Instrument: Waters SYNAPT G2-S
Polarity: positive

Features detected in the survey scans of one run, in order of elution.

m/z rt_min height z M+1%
158.954 6.43 2.1e2 - -
138.965 6.43 1.2e2 - -
413.276 6.43 1.1e2 - -
140.992 6.44 2.1e2 - -
197.123 6.44 2.0e2 - -
214.111 6.44 1.9e2 - -
135.073 6.44 1.8e2 - -
219.893 6.44 1.5e2 - -
236.933 6.44 1.5e2 - -
192.934 6.44 1.2e2 - -
181.927 6.45 3.6e2 - -
182.956 6.45 3.3e2 - -
229.100 6.45 1.8e2 - -
174.143 6.45 1.7e2 - -
257.098 6.47 2.9e2 - -
142.959 6.47 2.5e2 - -
177.942 6.47 1.4e2 - -
192.138 6.47 9.5e1 - -
409.187 6.48 4.3e2 - -
388.258 6.48 4.0e2 - -
161.007 6.48 2.1e2 - -
179.058 6.48 1.8e2 - -
140.959 6.48 1.3e2 - -
105.026 6.48 1.3e2 - -
312.329 6.48 1.0e2 - -
174.179 6.50 3.7e2 - -
127.972 6.50 3.0e2 - -
152.974 6.50 1.0e2 - -
416.291 6.51 2.7e2 - -
199.176 6.51 1.8e2 - -
131.923 6.51 1.3e2 - -
241.102 6.51 1.1e2 - -
207.980 6.51 7.9e1 - -
155.064 6.52 1.8e2 - -
154.974 6.52 1.4e2 - -
233.065 6.52 1.4e2 - -
284.293 6.52 1.4e2 - -
218.923 6.52 1.3e2 - -
144.974 6.52 1.2e2 - -
384.267 6.52 9.0e1 - -
429.249 6.52 8.9e1 - -
172.970 6.53 2.2e2 - -
124.079 6.53 1.4e2 - -
317.046 6.53 1.2e2 - -
183.090 6.53 9.4e1 - -
277.093 6.56 2.6e2 - -
127.950 6.56 1.3e2 - -
126.964 6.58 3.5e2 - -
192.157 6.58 2.3e2 - -
208.940 6.59 2.1e2 - -
140.988 6.61 9.6e1 - -
278.097 6.61 7.3e1 - -
182.954 6.62 1.7e2 - -
166.952 6.62 1.6e2 - -
231.085 6.64 1.8e2 - -
279.862 6.64 1.7e2 - -
181.102 6.64 1.5e2 - -
124.949 6.64 1.4e2 - -
136.925 6.64 1.4e2 - -
229.100 6.65 3.1e2 - -
192.943 6.67 3.4e2 - -
302.076 6.67 1.9e2 - -
93.967 6.67 1.1e2 - -
199.146 6.69 2.3e2 - -
130.959 6.70 3.0e2 - -
133.058 6.70 1.0e2 - -
214.134 6.70 9.9e1 - -
231.089 6.72 2.1e2 - -
279.865 6.72 2.0e2 - -
222.955 6.72 1.2e2 - -
245.893 6.73 7.2e1 - -
217.126 6.77 1.6e2 - -
161.004 6.77 1.5e2 - -
184.987 6.77 1.3e2 - -
170.089 6.77 1.3e2 - -
158.955 6.77 1.3e2 - -
144.076 6.77 1.2e2 - -
124.948 6.77 1.1e2 - -
171.143 6.78 3.6e2 - -
158.090 6.78 3.5e2 - -
161.089 6.80 2.2e2 - -
95.966 6.80 1.7e2 - -
135.985 6.82 1.6e2 - -
275.148 6.82 1.1e2 - -
112.962 6.82 7.1e1 - -
281.097 6.84 2.1e2 - -
251.123 6.84 1.8e2 - -
227.086 6.84 1.5e2 - -
103.948 6.85 1.8e2 - -
429.241 6.85 1.6e2 - -
131.922 6.85 1.5e2 - -
136.069 6.85 1.3e2 - -
214.136 6.87 1.5e2 - -
130.001 6.89 2.2e2 - -
293.106 6.89 1.3e2 - -
225.105 6.89 1.2e2 - -
218.929 6.90 9.8e1 - -
114.084 6.91 2.1e2 - -
236.934 6.91 1.7e2 - -
214.913 6.92 3.9e2 - -
